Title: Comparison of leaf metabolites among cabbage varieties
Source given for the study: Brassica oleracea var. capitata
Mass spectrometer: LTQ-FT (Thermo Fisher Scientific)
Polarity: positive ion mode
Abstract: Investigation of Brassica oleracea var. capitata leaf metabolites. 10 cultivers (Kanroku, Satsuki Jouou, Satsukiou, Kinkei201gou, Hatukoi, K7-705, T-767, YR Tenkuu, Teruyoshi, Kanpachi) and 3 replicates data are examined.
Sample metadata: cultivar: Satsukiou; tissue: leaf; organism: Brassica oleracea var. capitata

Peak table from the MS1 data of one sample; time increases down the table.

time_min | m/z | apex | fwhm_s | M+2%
35.46 | 376.043 | 5.7e4 | 15 | -
35.46 | 382.029 | 2.7e4 | 12 | -
35.46 | 834.407 | 8.5e3 | 21 | -
35.49 | 540.928 | 1.3e4 | 12 | -
35.49 | 546.277 | 9.5e3 | 10 | -
35.52 | 551.351 | 3.6e4 | 96 | -
35.52 | 833.518 | 1.6e4 | 89 | -
35.55 | 309.997 | 2.0e4 | 40 | -
35.55 | 380.040 | 1.3e4 | 10 | -
35.55 | 315.092 | 1.2e4 | 13 | -
35.55 | 780.554 | 1.1e4 | 16 | -
35.59 | 382.029 | 2.2e4 | 8 | -
35.59 | 1126.688 | 1.4e4 | 14 | -
35.62 | 641.270 | 1.7e4 | 241 | -
35.65 | 308.000 | 1.9e4 | 13 | -
35.65 | 640.286 | 8.6e3 | 46 | -
35.68 | 382.029 | 2.4e4 | 10 | -
35.68 | 405.196 | 1.1e4 | 37 | -
35.72 | 540.938 | 1.3e4 | 13 | -
35.72 | 607.397 | 1.2e4 | 35 | -
35.75 | 551.853 | 2.6e4 | 56 | -
35.75 | 117.590 | 1.0e4 | 75 | -
35.78 | 381.035 | 3.6e4 | 12 | -
35.78 | 470.357 | 2.7e4 | 41 | -
35.78 | 376.021 | 1.1e4 | 43 | -
35.78 | 1119.767 | 8.7e3 | 48 | -
35.81 | 702.506 | 2.7e4 | 21 | -
35.81 | 309.997 | 1.4e4 | 10 | -
35.81 | 224.185 | 1.1e4 | 10 | -
35.84 | 188.019 | 2.2e4 | 41 | -
35.84 | 117.589 | 1.3e4 | 19 | -
35.84 | 810.955 | 8.7e3 | 80 | -
35.88 | 780.553 | 1.2e4 | 14 | -
35.91 | 224.185 | 1.3e4 | 15 | -
35.91 | 727.509 | 1.3e4 | 27 | -
35.94 | 659.363 | 2.1e4 | 10 | -
35.94 | 677.344 | 1.7e4 | 8 | -
35.94 | 1121.730 | 1.6e4 | 87 | -
35.94 | 304.646 | 9.2e3 | 17 | -
35.97 | 671.464 | 1.6e4 | 29 | -
35.97 | 198.185 | 1.1e4 | 55 | -
35.97 | 657.266 | 8.7e3 | 13 | -
36.00 | 189.019 | 8.4e3 | 48 | -
36.04 | 235.174 | 1.1e4 | 53 | -
36.04 | 1101.766 | 8.7e3 | 33 | -
36.07 | 378.018 | 8.8e3 | 43 | -
36.10 | 376.043 | 5.8e4 | 14 | -
36.10 | 612.208 | 1.6e4 | 19 | -
36.10 | 189.015 | 1.6e4 | 77 | -
36.10 | 597.487 | 1.2e4 | 14 | -
36.10 | 493.116 | 1.2e4 | 16 | -
36.10 | 728.365 | 8.9e3 | 39 | -
36.13 | 695.464 | 1.6e4 | 36 | -
36.13 | 612.289 | 1.3e4 | 41 | -
36.13 | 843.454 | 8.5e3 | 14 | -
36.17 | 309.997 | 1.5e4 | 10 | -
36.17 | 315.093 | 1.5e4 | 21 | -
36.20 | 1132.738 | 2.2e4 | 102 | -
36.20 | 540.593 | 1.3e4 | 70 | -
36.20 | 236.186 | 1.2e4 | 19 | -
36.26 | 224.185 | 1.3e4 | 26 | -
36.26 | 1119.655 | 1.3e4 | 17 | -
36.26 | 726.378 | 8.8e3 | 24 | -
36.30 | 495.113 | 1.8e4 | 36 | -
36.30 | 223.501 | 1.2e4 | 58 | -
36.30 | 703.509 | 1.1e4 | 12 | -
36.33 | 304.646 | 8.9e3 | 17 | -
36.36 | 710.483 | 2.3e4 | 94 | -
36.36 | 308.000 | 2.2e4 | 40 | -
36.36 | 280.248 | 1.4e4 | 9 | -
36.36 | 376.021 | 1.2e4 | 17 | -
36.36 | 608.268 | 1.2e4 | 15 | -
36.36 | 378.018 | 1.1e4 | 13 | -
36.36 | 609.236 | 9.8e3 | 100 | -
36.36 | 727.511 | 9.6e3 | 19 | -
36.36 | 377.046 | 9.1e3 | 18 | -
36.39 | 1123.599 | 1.9e4 | 46 | -
36.39 | 545.944 | 1.1e4 | 33 | -
36.39 | 378.048 | 9.0e3 | 18 | -
36.39 | 561.842 | 8.9e3 | 109 | -
36.42 | 609.291 | 4.4e4 | 45 | -
36.42 | 404.196 | 2.0e4 | 8 | -
36.42 | 850.543 | 1.2e4 | 17 | -
36.45 | 995.453 | 4.9e4 | 12 | -
36.45 | 266.231 | 4.4e4 | 27 | -
36.45 | 621.353 | 3.3e4 | 9 | -
36.45 | 418.222 | 2.6e4 | 10 | -
36.45 | 404.202 | 2.4e4 | 8 | -
36.45 | 432.238 | 1.7e4 | 8 | -
36.45 | 766.205 | 1.7e4 | 9 | -
36.45 | 315.093 | 1.6e4 | 47 | -
36.45 | 811.309 | 1.1e4 | 8 | -
36.45 | 685.449 | 1.0e4 | 29 | -
36.45 | 236.186 | 1.0e4 | 11 | -
36.48 | 790.380 | 5.8e4 | 8 | -
36.48 | 712.500 | 2.3e4 | 60 | -
36.48 | 762.174 | 1.3e4 | 8 | -
36.48 | 707.433 | 1.2e4 | 50 | -
36.48 | 117.590 | 1.2e4 | 10 | -
36.50 | 266.227 | 2.6e4 | 19 | -
36.50 | 280.248 | 1.6e4 | 10 | -
36.50 | 249.201 | 1.3e4 | 14 | -
36.50 | 551.853 | 1.2e4 | 9 | -
36.50 | 266.236 | 1.1e4 | 13 | -
36.50 | 387.185 | 9.5e3 | 6 | -
36.53 | 266.235 | 2.4e4 | 17 | -
36.53 | 1124.723 | 1.3e4 | 38 | -
36.55 | 639.258 | 5.7e4 | 11 | -
36.55 | 504.316 | 2.8e4 | 11 | -
36.58 | 493.116 | 2.9e4 | 21 | -
36.58 | 476.277 | 2.8e4 | 8 | -
36.61 | 294.112 | 5.1e4 | 8 | -
36.61 | 253.077 | 4.9e4 | 13 | -
36.64 | 381.035 | 3.9e4 | 23 | -
36.64 | 127.043 | 2.4e4 | 12 | -
36.64 | 1102.624 | 2.2e4 | 13 | -
36.66 | 126.541 | 5.5e4 | 13 | -
36.66 | 937.559 | 4.0e4 | 10 | -
36.66 | 252.583 | 3.2e4 | 10 | -
36.66 | 188.019 | 3.2e4 | 39 | -
36.66 | 252.578 | 3.1e4 | 7 | -
36.66 | 726.325 | 2.8e4 | 21 | -
36.66 | 449.265 | 2.4e4 | 24 | -
36.66 | 612.207 | 2.2e4 | 8 | -
36.66 | 380.039 | 2.0e4 | 33 | -
36.66 | 117.589 | 1.8e4 | 28 | -
36.66 | 405.198 | 1.3e4 | 20 | -
36.69 | 126.542 | 5.2e4 | 16 | -
36.69 | 1495.782 | 4.9e4 | 16 | -
36.69 | 959.543 | 2.9e4 | 12 | -
36.69 | 495.114 | 2.6e4 | 15 | -
36.69 | 253.076 | 2.5e4 | 16 | -
36.69 | 726.346 | 2.5e4 | 16 | -
36.69 | 253.073 | 2.3e4 | 12 | -
36.69 | 253.149 | 1.4e4 | 11 | -
36.69 | 127.044 | 1.3e4 | 12 | -
36.72 | 811.401 | 2.2e4 | 36 | -
36.72 | 861.313 | 1.7e4 | 15 | -
36.72 | 835.534 | 1.3e4 | 34 | -
36.74 | 379.028 | 1.9e4 | 15 | -
36.74 | 1124.605 | 1.6e4 | 13 | -
36.77 | 1126.687 | 2.1e4 | 21 | -
36.83 | 709.467 | 9.2e3 | 10 | -
36.85 | 266.232 | 5.2e4 | 34 | -
36.85 | 1124.719 | 1.2e4 | 15 | -
36.85 | 304.644 | 8.9e3 | 43 | -
36.91 | 249.206 | 2.2e4 | 15 | -
36.93 | 376.042 | 5.4e4 | 39 | -
36.99 | 610.273 | 1.7e4 | 20 | -
36.99 | 469.347 | 1.0e4 | 42 | -
37.05 | 810.454 | 1.2e4 | 75 | -
37.08 | 609.291 | 4.4e4 | 11 | -
37.08 | 224.185 | 1.5e4 | 45 | -
37.08 | 1119.764 | 1.1e4 | 16 | -
37.11 | 117.589 | 1.2e4 | 24 | -
37.11 | 469.339 | 9.2e3 | 16 | -
37.14 | 551.853 | 2.3e4 | 61 | -
37.17 | 612.208 | 2.0e4 | 49 | -
37.17 | 315.092 | 1.7e4 | 7 | -
37.17 | 612.313 | 1.3e4 | 9 | -
37.17 | 685.467 | 1.0e4 | 24 | -
37.20 | 476.277 | 2.6e4 | 9 | -
37.20 | 595.287 | 1.0e4 | 19 | -
37.20 | 559.363 | 8.9e3 | 7 | -
37.20 | 389.111 | 8.6e3 | 28 | -
37.25 | 381.035 | 4.3e4 | 34 | -
37.28 | 382.029 | 2.7e4 | 86 | -
37.28 | 189.015 | 1.4e4 | 59 | -
37.28 | 812.417 | 1.3e4 | 30 | -
37.28 | 811.904 | 1.2e4 | 12 | -
37.31 | 377.032 | 1.5e4 | 60 | -
37.31 | 697.480 | 1.1e4 | 36 | -
37.31 | 236.187 | 1.0e4 | 12 | -
37.37 | 249.206 | 1.9e4 | 9 | -
37.37 | 117.589 | 1.2e4 | 54 | -
37.37 | 610.305 | 1.0e4 | 33 | -
37.40 | 308.000 | 2.2e4 | 11 | -
37.40 | 189.018 | 1.6e4 | 56 | -
37.40 | 142.097 | 1.3e4 | 47 | -
37.40 | 1104.707 | 1.3e4 | 18 | -
37.40 | 304.646 | 9.2e3 | 44 | -
37.43 | 579.365 | 1.5e4 | 23 | -
37.46 | 188.019 | 2.3e4 | 27 | -
37.46 | 249.206 | 1.7e4 | 9 | -
37.46 | 834.522 | 1.2e4 | 31 | -
37.46 | 709.467 | 1.1e4 | 14 | -
37.46 | 843.454 | 1.1e4 | 88 | -
37.46 | 189.019 | 9.9e3 | 37 | -
37.46 | 810.955 | 9.7e3 | 39 | -
37.46 | 612.289 | 9.2e3 | 16 | -
37.46 | 573.487 | 8.9e3 | 19 | -
37.49 | 188.017 | 2.2e4 | 35 | -
37.49 | 610.211 | 1.4e4 | 18 | -
37.49 | 405.196 | 1.1e4 | 80 | -
37.49 | 343.266 | 9.1e3 | 12 | -
37.55 | 1124.723 | 1.0e4 | 14 | -
37.64 | 609.302 | 3.1e4 | 529 | -
37.64 | 726.345 | 1.2e4 | 18 | -
37.64 | 379.044 | 1.1e4 | 38 | -
37.64 | 327.271 | 1.0e4 | 63 | -
37.64 | 480.157 | 9.9e3 | 25 | -
37.67 | 308.000 | 2.1e4 | 28 | -
37.67 | 309.997 | 2.0e4 | 86 | -
37.67 | 554.175 | 1.4e4 | 36 | -
37.67 | 117.589 | 1.2e4 | 36 | -
37.71 | 818.413 | 2.2e4 | 80 | -
37.71 | 188.017 | 1.9e4 | 30 | -
37.71 | 857.518 | 1.1e4 | 13 | -
37.71 | 1101.631 | 1.0e4 | 15 | -
37.71 | 117.590 | 9.9e3 | 52 | -
37.74 | 266.232 | 5.0e4 | 28 | -
37.74 | 249.206 | 2.4e4 | 31 | -
37.74 | 188.019 | 2.1e4 | 27 | -
37.74 | 595.472 | 8.6e3 | 13 | -
37.77 | 376.043 | 5.8e4 | 56 | -
37.77 | 540.622 | 9.9e3 | 41 | -
37.77 | 377.046 | 9.7e3 | 26 | -
37.77 | 376.021 | 9.2e3 | 49 | -
37.80 | 1124.723 | 1.1e4 | 27 | -
37.80 | 378.018 | 9.4e3 | 38 | -
37.83 | 304.641 | 2.2e4 | 406 | -
37.83 | 855.502 | 1.3e4 | 34 | -
37.87 | 1118.764 | 1.5e4 | 54 | -
37.87 | 224.185 | 1.3e4 | 11 | -
37.87 | 545.944 | 9.0e3 | 29 | -
37.90 | 470.357 | 3.4e4 | 207 | -
37.90 | 189.015 | 1.2e4 | 37 | -
37.90 | 850.544 | 1.2e4 | 21 | -
37.90 | 812.421 | 1.1e4 | 40 | -
37.90 | 304.636 | 1.0e4 | 101 | -
37.93 | 266.232 | 4.9e4 | 31 | -
37.93 | 818.914 | 2.0e4 | 11 | -
37.93 | 189.018 | 1.4e4 | 21 | -
37.93 | 1146.753 | 1.1e4 | 63 | -
37.93 | 810.955 | 1.1e4 | 65 | -
37.96 | 640.286 | 1.3e4 | 86 | -
37.96 | 1102.621 | 1.2e4 | 58 | -
37.99 | 540.604 | 1.1e4 | 15 | -
37.99 | 726.376 | 1.1e4 | 33 | -
37.99 | 1123.751 | 9.7e3 | 52 | -
38.02 | 188.019 | 2.3e4 | 37 | -
38.02 | 641.270 | 2.1e4 | 21 | -
38.06 | 599.409 | 1.5e4 | 15 | -
38.06 | 561.841 | 8.9e3 | 29 | -
38.06 | 1134.745 | 8.8e3 | 31 | -
38.09 | 679.390 | 2.4e4 | 8 | -
38.12 | 541.281 | 3.6e4 | 33 | -
38.12 | 308.000 | 2.3e4 | 31 | -
38.12 | 696.417 | 2.1e4 | 12 | -
38.12 | 380.041 | 1.9e4 | 27 | -
38.12 | 608.267 | 1.1e4 | 15 | -
38.12 | 725.477 | 1.1e4 | 21 | -
38.19 | 480.157 | 1.0e4 | 12 | -
38.19 | 609.237 | 9.3e3 | 91 | -
38.22 | 376.021 | 8.9e3 | 27 | -
38.25 | 315.093 | 1.5e4 | 86 | -
38.25 | 389.111 | 1.2e4 | 25 | -
38.25 | 712.487 | 1.1e4 | 40 | -
38.31 | 223.500 | 1.5e4 | 37 | -
38.31 | 343.266 | 1.4e4 | 52 | -
38.31 | 728.366 | 1.3e4 | 65 | -
38.31 | 541.615 | 1.1e4 | 29 | -
38.35 | 266.232 | 4.3e4 | 10 | -
38.38 | 405.447 | 9.9e3 | 63 | -
38.41 | 249.206 | 2.1e4 | 31 | -
38.41 | 309.997 | 1.5e4 | 10 | -
38.41 | 376.021 | 1.1e4 | 31 | -
38.44 | 1119.651 | 1.9e4 | 235 | -
38.44 | 857.517 | 9.0e3 | 40 | -
38.44 | 595.471 | 8.9e3 | 17 | -
38.47 | 745.502 | 8.9e3 | 10 | -
38.51 | 615.404 | 1.7e4 | 19 | -
38.51 | 852.561 | 1.2e4 | 29 | -
38.54 | 304.646 | 1.0e4 | 27 | -
38.57 | 835.518 | 1.0e4 | 37 | -
38.60 | 188.020 | 1.8e4 | 17 | -
38.60 | 117.590 | 1.3e4 | 65 | -
38.63 | 449.266 | 1.6e4 | 40 | -
38.63 | 249.206 | 1.3e4 | 10 | -
38.63 | 1101.736 | 1.3e4 | 21 | -
38.63 | 1147.757 | 1.1e4 | 33 | -
38.67 | 697.480 | 9.8e3 | 46 | -
38.73 | 812.419 | 1.3e4 | 35 | -
38.73 | 463.130 | 1.2e4 | 63 | -
38.79 | 818.413 | 2.3e4 | 31 | -
38.79 | 308.000 | 2.0e4 | 8 | -
38.79 | 495.114 | 1.5e4 | 29 | -
38.79 | 189.018 | 1.3e4 | 66 | -
38.79 | 545.943 | 1.1e4 | 15 | -
38.83 | 478.292 | 2.5e4 | 10 | -
38.83 | 389.111 | 1.3e4 | 50 | -
38.86 | 376.043 | 5.7e4 | 12 | -
38.86 | 709.496 | 1.2e4 | 109 | -
38.86 | 117.589 | 1.1e4 | 21 | -
38.89 | 381.035 | 3.6e4 | 27 | -
38.89 | 308.000 | 2.2e4 | 12 | -
38.89 | 1124.722 | 1.0e4 | 21 | -
38.92 | 188.019 | 2.3e4 | 37 | -
38.92 | 612.289 | 9.7e3 | 27 | -
38.92 | 1118.793 | 8.6e3 | 15 | -
38.96 | 253.086 | 3.8e4 | 25 | -
38.96 | 379.045 | 8.8e3 | 25 | -
38.99 | 480.156 | 1.3e4 | 39 | -
38.99 | 707.450 | 1.0e4 | 23 | -
39.02 | 189.015 | 1.5e4 | 50 | -
39.05 | 266.232 | 4.3e4 | 38 | -
39.05 | 309.997 | 2.6e4 | 37 | -
39.05 | 811.402 | 2.3e4 | 68 | -
39.08 | 559.363 | 1.1e4 | 145 | -
39.08 | 235.185 | 1.0e4 | 108 | -
39.08 | 378.019 | 9.9e3 | 29 | -
39.08 | 376.021 | 9.5e3 | 25 | -
39.08 | 713.503 | 8.8e3 | 19 | -
39.11 | 338.341 | 2.2e4 | 29 | -
39.11 | 540.593 | 1.3e4 | 64 | -
39.11 | 696.468 | 1.1e4 | 71 | -
39.11 | 595.472 | 1.1e4 | 29 | -
39.11 | 726.345 | 1.0e4 | 31 | -
39.18 | 304.645 | 1.0e4 | 58 | -
39.21 | 711.483 | 1.1e4 | 100 | -
39.21 | 559.341 | 8.7e3 | 75 | -
39.24 | 541.281 | 3.4e4 | 33 | -
39.24 | 382.029 | 2.6e4 | 46 | -
39.24 | 188.016 | 2.0e4 | 33 | -
39.24 | 249.206 | 1.6e4 | 21 | -
39.24 | 810.938 | 1.4e4 | 93 | -
39.24 | 117.590 | 1.1e4 | 56 | -
39.28 | 520.339 | 3.3e4 | 12 | -
39.28 | 308.000 | 2.2e4 | 29 | -
39.28 | 304.634 | 1.7e4 | 31 | -
39.31 | 117.589 | 1.4e4 | 37 | -
39.31 | 686.471 | 9.0e3 | 16 | -
39.34 | 382.029 | 2.8e4 | 12 | -
39.37 | 469.353 | 5.6e4 | 12 | -
39.37 | 628.194 | 1.2e4 | 25 | -
39.37 | 855.502 | 9.2e3 | 66 | -
39.41 | 188.019 | 2.3e4 | 43 | -
39.41 | 610.211 | 1.3e4 | 45 | -
39.41 | 687.486 | 1.2e4 | 19 | -
39.44 | 696.468 | 1.3e4 | 22 | -
39.44 | 1124.722 | 1.2e4 | 25 | -
39.44 | 379.045 | 9.6e3 | 31 | -
39.47 | 338.341 | 2.6e4 | 12 | -
39.47 | 559.865 | 1.1e4 | 27 | -
39.47 | 359.261 | 9.1e3 | 16 | -
39.47 | 708.436 | 8.9e3 | 45 | -
39.50 | 478.292 | 2.1e4 | 8 | -
39.53 | 189.018 | 1.6e4 | 64 | -
39.53 | 725.476 | 9.0e3 | 43 | -
39.57 | 188.019 | 2.4e4 | 25 | -
39.57 | 376.021 | 1.5e4 | 39 | -
39.57 | 609.237 | 1.1e4 | 49 | -
39.57 | 1134.744 | 1.0e4 | 33 | -
39.60 | 308.000 | 2.2e4 | 16 | -
39.60 | 726.345 | 1.5e4 | 35 | -
39.60 | 758.570 | 1.2e4 | 74 | -
39.60 | 198.185 | 9.4e3 | 14 | -
39.63 | 1123.717 | 2.1e4 | 181 | -
39.63 | 309.997 | 2.0e4 | 43 | -
39.63 | 249.206 | 1.6e4 | 24 | -
39.63 | 223.492 | 1.2e4 | 53 | -
39.63 | 812.419 | 1.1e4 | 24 | -
39.67 | 655.389 | 2.0e4 | 12 | -
39.67 | 493.117 | 1.6e4 | 52 | -
39.67 | 711.483 | 1.3e4 | 16 | -
39.67 | 810.956 | 9.7e3 | 55 | -
39.70 | 1495.816 | 1.6e4 | 147 | -
39.70 | 726.378 | 1.2e4 | 14 | -
39.70 | 599.503 | 1.1e4 | 14 | -
39.70 | 1120.653 | 9.8e3 | 70 | -
39.73 | 463.130 | 1.8e4 | 46 | -
39.77 | 405.209 | 1.0e4 | 65 | -
39.80 | 852.561 | 1.6e4 | 18 | -
39.83 | 338.341 | 3.4e4 | 10 | -
39.83 | 628.194 | 1.2e4 | 23 | -
39.86 | 1118.649 | 2.6e4 | 579 | -
39.90 | 469.353 | 5.4e4 | 71 | -
39.90 | 520.339 | 4.7e4 | 12 | -
39.90 | 1218.773 | 1.3e4 | 26 | -
39.90 | 376.287 | 1.2e4 | 10 | -
39.90 | 378.018 | 1.2e4 | 27 | -
39.90 | 389.111 | 1.1e4 | 37 | -
39.90 | 223.496 | 1.1e4 | 18 | -
39.90 | 304.646 | 1.0e4 | 41 | -
39.90 | 728.366 | 8.6e3 | 21 | -
39.93 | 266.232 | 4.0e4 | 53 | -
39.93 | 551.351 | 3.9e4 | 37 | -
39.93 | 541.281 | 3.6e4 | 66 | -
39.93 | 1124.754 | 1.3e4 | 48 | -
39.93 | 1147.761 | 1.0e4 | 12 | -
39.96 | 308.000 | 2.5e4 | 14 | -
39.96 | 117.589 | 1.2e4 | 55 | -
39.99 | 315.093 | 1.4e4 | 14 | -
40.03 | 309.997 | 2.1e4 | 19 | -
40.03 | 343.266 | 1.3e4 | 81 | -
40.03 | 377.046 | 1.2e4 | 39 | -
40.03 | 612.289 | 1.1e4 | 51 | -
40.03 | 687.487 | 9.1e3 | 31 | -
40.03 | 469.338 | 8.5e3 | 17 | -
40.06 | 308.000 | 1.9e4 | 8 | -
